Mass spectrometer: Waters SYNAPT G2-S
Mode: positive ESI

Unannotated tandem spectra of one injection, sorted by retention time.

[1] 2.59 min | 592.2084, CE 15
m/z 592.2084 | 100; 185.0984 | 6; 552.3074 | 5; 198.1057 | 1; 210.1063 | 1; 384.1983 | 1; 278.1900 | 1; 196.1422 | 1; 210.1600 | 1; 236.1721 | 1; 224.1242 | 1; 137.0711 | 1; 201.1059 | 1; 211.1176 | 1; 550.2921 | 1; 417.2583 | 1; 191.0647 | 1

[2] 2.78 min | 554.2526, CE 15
m/z 554.2512 | 100; 518.2311 | 68; 500.2213 | 64; 536.2402 | 63; 429.2392 | 61; 411.2300 | 33; 430.2425 | 14; 501.2215 | 14; 520.2321 | 13; 519.2301 | 13; 502.2202 | 11; 537.2397 | 11; 411.2199 | 10; 163.9783 | 10; 519.2408 | 9; 537.2510 | 8; 412.2338 | 8; 413.2315 | 5; 432.2370 | 4; 538.2382 | 4; 412.2246 | 4; 431.2383 | 4; 538.2495 | 3; 414.2313 | 3; 503.2202 | 2; 431.2490 | 2; 148.0047 | 2; 539.2471 | 2; 521.2452 | 1

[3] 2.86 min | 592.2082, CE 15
m/z 592.2079 | 100; 185.0978 | 2; 552.3073 | 1; 211.1147 | 1; 196.1454 | 1

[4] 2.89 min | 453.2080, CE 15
m/z 453.2087 | 100; 313.2729 | 1; 143.0806 | 1; 149.1348 | 1; 451.2034 | 1; 169.1017 | 1; 314.2762 | 1; 444.2485 | 1; 394.2482 | 1

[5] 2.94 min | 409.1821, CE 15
m/z 409.1822 | 100; 124.9994 | 1; 270.1691 | 1; 169.1026 | 1; 343.1913 | 1; 301.1339 | 1; 199.1520 | 1; 238.7791 | 1; 393.3138 | 1; 196.0939 | 1; 225.1579 | 1; 175.1459 | 1; 203.1397 | 1; 309.2138 | 1; 224.8297 | 1; 323.9736 | 1; 382.1373 | 1; 339.2484 | 1; 391.4635 | 1; 126.0914 | 1; 131.0874 | 1; 378.1801 | 1; 117.0693 | 1; 236.1248 | 1; 193.1699 | 1; 262.2565 | 1; 324.1380 | 1; 352.2254 | 1; 391.3009 | 1; 209.2280 | 1; 215.0190 | 1; 238.1630 | 1; 229.0687 | 1; 133.0884 | 1; 155.8748 | 1; 266.2007 | 1

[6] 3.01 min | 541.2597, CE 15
m/z 541.2597 | 100; 184.0741 | 26; 102.9413 | 6; 104.1073 | 5; 124.9996 | 4; 483.2471 | 1; 526.3220 | 1; 485.2560 | 1; 339.2869 | 1; 485.2676 | 1; 127.0059 | 1

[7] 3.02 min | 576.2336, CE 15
m/z 576.2336 | 100; 130.0774 | 1; 477.5226 | 1; 502.2458 | 1; 202.1048 | 1

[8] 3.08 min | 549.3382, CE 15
m/z 549.3372 | 100; 184.0729 | 11; 531.7892 | 7; 298.3438 | 3; 427.2226 | 3; 124.9995 | 3; 185.0966 | 2; 104.1072 | 2; 534.5099 | 2; 210.1077 | 2; 198.1066 | 2; 536.2574 | 1; 534.2218 | 1; 298.3552 | 1; 185.0748 | 1; 310.7438 | 1; 465.1959 | 1; 199.1496 | 1; 337.0147 | 1; 258.1147 | 1; 252.1659 | 1; 284.3274 | 1; 490.2369 | 1; 534.2412 | 1; 166.0653 | 1; 142.0897 | 1; 263.1422 | 1; 365.0052 | 1; 413.5071 | 1; 437.5287 | 1; 133.8392 | 1; 489.3095 | 1; 526.3792 | 1; 126.0253 | 1; 406.0400 | 1; 201.0987 | 1

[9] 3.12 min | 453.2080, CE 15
m/z 453.2083 | 100; 313.2765 | 1

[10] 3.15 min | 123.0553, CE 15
m/z 123.0556 | 100; 111.0720 | 6; 105.0469 | 5

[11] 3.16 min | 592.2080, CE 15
m/z 592.2089 | 100; 185.0999 | 3; 550.2915 | 1; 554.2422 | 1; 533.2482 | 1; 505.2408 | 1; 184.0733 | 1; 384.1951 | 1; 552.3076 | 1; 104.1085 | 1; 505.2282 | 1; 534.2932 | 1; 579.4764 | 1; 104.1045 | 1; 367.2886 | 1; 107.0875 | 1; 356.2070 | 1; 559.8387 | 1

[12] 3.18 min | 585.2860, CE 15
m/z 585.2860 | 100; 585.2545 | 1

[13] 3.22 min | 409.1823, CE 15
m/z 409.1842 | 100; 314.8021 | 3; 354.2709 | 2; 146.0791 | 2; 328.3003 | 2; 198.1829 | 1; 105.0682 | 1; 237.1619 | 1; 247.1278 | 1; 141.9159 | 1; 130.0772 | 1; 211.1831 | 1; 334.0669 | 1; 172.8411 | 1; 227.1733 | 1; 254.9109 | 1; 135.0800 | 1; 354.9379 | 1; 173.0279 | 1; 258.1528 | 1; 367.2006 | 1; 356.1782 | 1; 145.0647 | 1; 166.1137 | 1; 184.1231 | 1; 328.7462 | 1; 127.0872 | 1; 137.0933 | 1; 191.1431 | 1; 268.1832 | 1; 252.0174 | 1; 330.3077 | 1; 320.1277 | 1; 351.2192 | 1; 147.0792 | 1; 199.1446 | 1

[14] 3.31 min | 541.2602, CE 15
m/z 184.0732 | 100; 541.2602 | 37; 104.1072 | 21; 124.9999 | 14; 526.3267 | 7; 485.2618 | 5; 483.2465 | 5; 166.0635 | 4; 185.0756 | 3

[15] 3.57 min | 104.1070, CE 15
m/z 104.1065 | 100

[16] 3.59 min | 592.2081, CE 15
m/z 592.2068 | 100; 185.0986 | 5; 104.1074 | 3; 459.2435 | 3; 552.3092 | 3; 550.2882 | 2; 534.2874 | 2; 518.3258 | 2; 162.9439 | 2; 127.0328 | 2; 491.2192 | 1; 533.2527 | 1; 162.9478 | 1; 459.2570 | 1; 384.1924 | 1; 475.2181 | 1; 535.2882 | 1; 126.0242 | 1; 532.2423 | 1; 535.2150 | 1; 196.1488 | 1; 520.3284 | 1; 478.2546 | 1; 186.1086 | 1; 519.3268 | 1; 146.9832 | 1; 382.1750 | 1; 281.0495 | 1; 532.2575 | 1; 536.2917 | 1; 282.0334 | 1; 518.3132 | 1; 392.1875 | 1; 475.4064 | 1; 535.3045 | 1; 476.2173 | 1

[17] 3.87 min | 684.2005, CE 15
m/z 341.0176 | 100; 221.0839 | 49; 429.0880 | 41; 207.0326 | 41; 355.0704 | 33; 147.0654 | 26; 342.0182 | 26; 281.0502 | 17; 343.0159 | 17; 356.0701 | 16; 430.0835 | 14; 266.9958 | 14; 355.0622 | 10; 431.0844 | 10; 149.0444 | 9; 430.0933 | 9; 269.0000 | 9; 267.0030 | 9; 400.9831 | 8; 325.9852 | 7; 324.9842 | 7; 281.0569 | 6; 684.2052 | 6; 208.0331 | 6; 554.2455 | 5; 684.1910 | 5; 344.0169 | 4; 357.0646 | 4; 148.0652 | 4; 225.0415 | 4; 401.9886 | 4; 324.9925 | 3; 250.9669 | 3; 223.0834 | 3; 222.0811 | 3; 384.9533 | 3

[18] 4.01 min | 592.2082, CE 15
m/z 592.2077 | 100; 532.2496 | 3; 185.0990 | 2; 533.2597 | 2; 552.3033 | 2; 104.1073 | 1; 459.2452 | 1; 550.2934 | 1; 533.2465 | 1; 531.2470 | 1

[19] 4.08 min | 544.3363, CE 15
m/z 184.0736 | 100; 487.2779 | 86; 485.2617 | 66; 104.1070 | 50; 544.3356 | 34; 341.3054 | 18; 488.2811 | 18; 125.0002 | 15; 146.9816 | 11; 339.2896 | 10; 486.2655 | 9; 484.2495 | 7; 526.3276 | 5; 505.2310 | 4; 185.0751 | 4; 528.3414 | 2; 342.3076 | 2; 105.1103 | 2

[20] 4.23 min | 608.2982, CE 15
m/z 549.2238 | 100; 104.1068 | 89; 355.0692 | 69; 548.2237 | 63; 608.2983 | 43; 266.9984 | 41; 281.0498 | 36; 221.0868 | 20; 105.1105 | 20; 400.9830 | 17; 550.2355 | 16; 356.0667 | 14; 221.0814 | 10; 147.0677 | 10; 281.0555 | 10; 549.2458 | 9; 534.2898 | 9; 415.0348 | 8; 267.9985 | 7; 326.9636 | 7; 551.2427 | 6; 207.0307 | 6; 282.0479 | 5; 222.0892 | 5; 475.2097 | 5; 268.9989 | 4; 356.0783 | 4; 248.9842 | 4; 384.9498 | 3; 595.1534 | 3; 357.0679 | 3; 553.3418 | 3; 326.9726 | 3; 148.0659 | 3; 547.2132 | 3; 149.0453 | 3

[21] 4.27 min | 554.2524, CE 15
m/z 554.2512 | 100; 499.2207 | 66; 536.2410 | 56; 518.2304 | 53; 500.2199 | 49; 429.2388 | 45; 104.1066 | 41; 519.2338 | 20; 501.2194 | 19; 411.2315 | 16; 411.2234 | 13; 430.2435 | 13; 537.2411 | 12; 538.2415 | 10; 412.2286 | 8; 163.9769 | 8; 502.2188 | 7; 163.9821 | 5; 393.2190 | 4; 497.1971 | 4; 537.2568 | 3; 431.2346 | 3; 539.2413 | 3; 520.2364 | 2; 240.1041 | 2; 520.2206 | 2; 493.1490 | 2; 547.5900 | 2; 162.9485 | 2; 431.2477 | 2; 499.5377 | 2; 413.2330 | 2; 209.9683 | 2; 451.2295 | 2; 389.1541 | 2; 497.2194 | 2

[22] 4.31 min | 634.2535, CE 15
m/z 547.1859 | 100; 634.2529 | 49; 548.1888 | 28; 549.1859 | 22; 531.1906 | 20; 576.2328 | 13; 532.1910 | 5; 560.2612 | 4; 550.1834 | 3; 577.2463 | 2; 575.1725 | 2; 576.1834 | 2

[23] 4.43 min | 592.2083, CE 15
m/z 592.2087 | 100; 185.0974 | 4; 552.3073 | 3; 532.2523 | 1; 533.2578 | 1; 459.2522 | 1; 550.2946 | 1; 162.9459 | 1; 201.1000 | 1; 475.2275 | 1; 104.1071 | 1; 195.0564 | 1; 534.2944 | 1; 184.0931 | 1; 191.1172 | 1; 278.1864 | 1; 533.2444 | 1; 198.1089 | 1; 211.1130 | 1; 127.0305 | 1; 105.1109 | 1

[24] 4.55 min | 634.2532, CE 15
m/z 547.1858 | 100; 634.2524 | 40; 548.1887 | 29; 531.1926 | 19; 549.1853 | 17; 532.1927 | 7; 533.1917 | 4; 550.1866 | 3; 576.2345 | 3; 575.1852 | 2

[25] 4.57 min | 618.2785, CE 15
m/z 531.2101 | 100; 618.2791 | 80; 532.2127 | 29; 515.2203 | 11; 515.2092 | 9; 516.2203 | 6; 257.0898 | 5; 533.2209 | 5; 215.0799 | 4; 533.2066 | 3; 177.0086 | 3; 164.0023 | 3; 190.0202 | 3; 363.0963 | 3; 190.0141 | 3; 559.2098 | 2; 560.2547 | 2; 532.1917 | 2

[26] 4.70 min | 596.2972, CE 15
m/z 185.0982 | 100; 552.3065 | 87; 198.1060 | 42; 278.1871 | 40; 553.3134 | 29; 211.1135 | 25; 210.1056 | 24; 196.1442 | 23; 596.3023 | 21; 127.0320 | 19; 384.1922 | 14; 151.0875 | 13; 210.1610 | 12; 186.1027 | 11; 236.1754 | 11; 250.1948 | 11; 126.0250 | 10; 177.1048 | 10; 596.2918 | 10; 139.0320 | 9; 354.1835 | 9; 224.1242 | 9; 298.1588 | 8; 201.1039 | 8; 554.3118 | 7; 212.1171 | 7; 212.1237 | 6; 312.1727 | 6; 184.0906 | 6; 295.1110 | 6; 385.1987 | 6; 356.1978 | 6; 199.1095 | 5; 313.2713 | 5; 133.1026 | 5; 384.2023 | 5

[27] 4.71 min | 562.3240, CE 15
m/z 503.2489 | 100; 104.1070 | 81; 341.3061 | 38; 562.3206 | 36; 504.2557 | 23; 507.2534 | 14; 520.3148 | 10; 185.0994 | 9; 503.2287 | 9; 185.0950 | 8; 485.2857 | 8; 155.0103 | 7; 342.3087 | 7; 184.0874 | 6; 505.2471 | 6; 186.1056 | 5; 434.7047 | 5; 505.2349 | 5; 124.0847 | 4; 546.2325 | 4; 501.1835 | 4; 501.1747 | 4; 165.1290 | 4; 463.2186 | 4; 507.2414 | 4; 382.4445 | 4; 127.0355 | 4; 184.0759 | 4; 123.0898 | 4; 422.6871 | 4; 156.0843 | 4; 335.8125 | 4; 468.2631 | 3; 211.0887 | 3; 212.1222 | 3; 372.0070 | 3

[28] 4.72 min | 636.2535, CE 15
m/z 549.1854 | 100; 548.1871 | 72; 636.2523 | 42; 550.1835 | 21; 547.1849 | 13; 533.1941 | 12; 532.1959 | 11; 532.1842 | 8; 551.1837 | 5; 534.1941 | 5; 550.1995 | 5; 283.2634 | 3; 461.2902 | 2; 577.1905 | 2; 534.1800 | 2

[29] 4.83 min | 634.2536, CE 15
m/z 547.1852 | 100; 634.2530 | 38; 548.1884 | 29; 531.1907 | 17; 549.1844 | 14; 532.1959 | 4; 550.1831 | 3; 533.1874 | 2

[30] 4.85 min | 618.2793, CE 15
m/z 531.2109 | 100; 618.2794 | 97; 532.2152 | 29; 515.2170 | 22; 533.2134 | 10; 257.0890 | 7; 515.2051 | 6; 516.2258 | 6; 190.0178 | 5; 269.2249 | 4; 177.0085 | 4; 363.0953 | 4; 534.2145 | 3; 517.2139 | 3; 233.0362 | 3; 215.0754 | 3; 193.0829 | 2; 291.0743 | 2; 189.0641 | 2; 361.2718 | 2; 559.2151 | 2; 263.1215 | 2; 171.1167 | 2; 535.1641 | 2

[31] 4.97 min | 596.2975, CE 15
m/z 185.0984 | 100; 552.3075 | 78; 553.3107 | 23; 198.1061 | 23; 596.2960 | 22; 384.1921 | 18; 127.0326 | 16; 186.1035 | 14; 211.1139 | 13; 126.0251 | 12; 278.1865 | 12; 210.1056 | 8; 554.3066 | 8; 196.1444 | 8; 201.1037 | 7; 236.1773 | 6; 312.1727 | 6; 385.1989 | 5; 210.1594 | 5; 137.0703 | 5; 356.1976 | 5; 212.1234 | 5; 298.1581 | 4; 224.1237 | 4; 212.1163 | 4; 354.1807 | 3; 139.0345 | 3; 151.0873 | 3; 219.1134 | 3; 169.1218 | 3; 250.1921 | 3; 354.1887 | 3; 191.0653 | 3; 151.0328 | 2; 578.2789 | 2; 253.1012 | 2

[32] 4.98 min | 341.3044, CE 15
m/z 240.2314 | 100; 241.2351 | 19; 341.3051 | 14; 109.1020 | 8; 296.2938 | 4; 324.9825 | 3; 290.9980 | 3; 159.8204 | 2; 251.0186 | 2; 126.0398 | 2; 123.1170 | 2; 271.1433 | 2; 136.0653 | 2; 283.1456 | 2; 129.0733 | 2; 140.1184 | 2; 108.0818 | 2

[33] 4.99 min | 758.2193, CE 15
m/z 281.0510 | 100; 184.0732 | 61; 341.0180 | 44; 221.0840 | 23; 207.0326 | 19; 326.9641 | 17; 282.0523 | 16; 355.0688 | 16; 342.0184 | 15; 147.0651 | 15; 267.0001 | 13; 758.2182 | 11; 415.0370 | 10; 503.1035 | 9; 283.0521 | 8; 416.0313 | 7; 356.0720 | 7; 429.0958 | 6; 430.0895 | 6; 208.0343 | 5; 343.0164 | 5; 429.0837 | 5; 324.9841 | 5; 185.0783 | 5; 504.1037 | 4; 326.9723 | 4; 148.0645 | 4; 149.0614 | 4; 208.0291 | 4; 327.9699 | 4; 223.0842 | 4; 265.0199 | 3; 417.0316 | 3; 461.9444 | 3; 415.0265 | 3; 299.0627 | 3

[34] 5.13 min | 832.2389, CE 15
m/z 355.0693 | 100; 281.0502 | 76; 221.0836 | 50; 356.0704 | 33; 184.0745 | 28; 341.0179 | 27; 147.0658 | 26; 266.9991 | 24; 415.0345 | 21; 207.0322 | 16; 282.0511 | 15; 357.0687 | 14; 267.9976 | 13; 283.0488 | 13; 326.9662 | 12; 429.0875 | 12; 832.2497 | 11; 400.9852 | 10; 149.0434 | 7; 222.0893 | 6; 282.0574 | 6; 357.0622 | 5; 401.9895 | 5; 342.0113 | 5; 285.0088 | 4; 342.0229 | 4; 268.9968 | 4; 125.0013 | 3; 328.9685 | 3; 327.9664 | 3; 343.0159 | 3; 460.9522 | 3; 429.0979 | 3; 430.0833 | 3; 503.1073 | 3; 324.9854 | 2

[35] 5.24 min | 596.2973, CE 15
m/z 185.0984 | 100; 552.3074 | 76; 553.3112 | 26; 198.1058 | 17; 126.0250 | 16; 127.0325 | 16; 384.1944 | 15; 186.1047 | 13; 596.2937 | 12; 211.1136 | 9; 554.3117 | 9; 278.1860 | 9; 210.1069 | 7; 187.0945 | 5; 184.0907 | 5; 201.1011 | 4; 137.0718 | 4; 298.1573 | 4; 212.1227 | 4; 210.1606 | 4; 177.1026 | 4; 196.1448 | 4; 224.1206 | 3; 250.1921 | 3; 186.0975 | 3; 236.1755 | 3; 354.1807 | 3; 312.1710 | 3; 554.2981 | 3; 356.2015 | 3; 534.2986 | 3; 139.0333 | 2; 354.1871 | 2; 328.1686 | 2

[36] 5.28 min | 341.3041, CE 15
m/z 240.2297 | 100; 240.2357 | 82; 341.3017 | 21; 241.2345 | 21; 185.0974 | 10; 214.1651 | 8; 296.2913 | 7; 195.0793 | 6; 211.1220 | 6; 240.1253 | 6; 241.2436 | 6; 251.0702 | 6; 328.1754 | 6; 326.9697 | 6; 109.1018 | 5; 187.0894 | 5; 220.0728 | 5; 324.9893 | 5; 145.0858 | 5; 134.1001 | 5; 145.0637 | 5; 197.0811 | 5; 253.0967 | 5; 183.0923 | 5; 295.1517 | 5; 239.1128 | 4; 300.2025 | 4; 223.0904 | 4; 171.0828 | 4; 188.8564 | 4; 147.0658 | 4; 197.1071 | 4; 277.1093 | 4; 128.0595 | 4; 153.0752 | 4; 120.0436 | 4

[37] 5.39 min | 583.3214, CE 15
m/z 341.3040 | 100; 155.0103 | 75; 342.3071 | 18; 104.1085 | 11; 429.3159 | 7; 343.3128 | 6; 565.3079 | 5; 499.2147 | 5; 269.2252 | 4; 422.2694 | 4; 523.2184 | 4; 109.1022 | 4; 421.2761 | 4; 155.9164 | 3; 145.0947 | 3; 525.2322 | 3; 411.3099 | 3; 499.2266 | 3; 119.0850 | 3; 156.0138 | 2; 421.2585 | 2; 267.2638 | 2; 497.2025 | 2; 429.3279 | 2; 243.0259 | 2; 526.2402 | 2; 225.0114 | 2

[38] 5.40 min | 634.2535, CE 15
m/z 547.1854 | 100; 634.2527 | 46; 548.1876 | 23; 549.1917 | 15; 531.1955 | 10; 532.1942 | 6; 549.1786 | 6; 531.1836 | 5; 533.1920 | 3; 550.1915 | 2; 575.1866 | 2

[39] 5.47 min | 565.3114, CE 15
m/z 341.3040 | 100; 184.0736 | 34; 342.3085 | 23; 155.0089 | 21; 125.0004 | 8; 507.2451 | 7; 481.2353 | 6; 104.1079 | 5; 343.3059 | 5; 225.0137 | 5; 123.1172 | 4; 282.2737 | 4; 312.2980 | 4; 109.0298 | 4; 243.0255 | 4; 505.2503 | 4; 520.3090 | 3; 565.3149 | 3; 149.1303 | 3; 186.0973 | 3; 310.3054 | 3; 207.9979 | 3; 315.2682 | 3; 225.0208 | 2; 343.3154 | 2; 146.0508 | 2; 558.4919 | 2; 461.2489 | 2; 105.0702 | 2; 121.1044 | 2; 479.2082 | 2; 508.2514 | 2; 159.1414 | 2; 500.3569 | 2; 506.3124 | 2; 117.0680 | 2

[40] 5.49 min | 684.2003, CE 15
m/z 341.0163 | 100; 429.0874 | 50; 221.0846 | 36; 207.0325 | 32; 342.0151 | 28; 355.0687 | 27; 281.0523 | 26; 343.0141 | 22; 147.0657 | 20; 266.9965 | 18; 267.0023 | 14; 431.0856 | 11; 430.0880 | 10; 267.9956 | 10; 357.0632 | 10; 324.9894 | 9; 684.2065 | 7; 222.0850 | 7; 184.0738 | 6; 149.0452 | 6; 356.0673 | 6; 432.0863 | 5; 400.9795 | 5; 223.0828 | 5; 208.0324 | 5; 283.0493 | 5; 400.9923 | 5; 223.0622 | 4; 359.0249 | 4; 225.0435 | 4; 430.1003 | 4; 282.0568 | 3; 481.2202 | 3; 538.6367 | 3; 282.0471 | 3; 325.9818 | 3
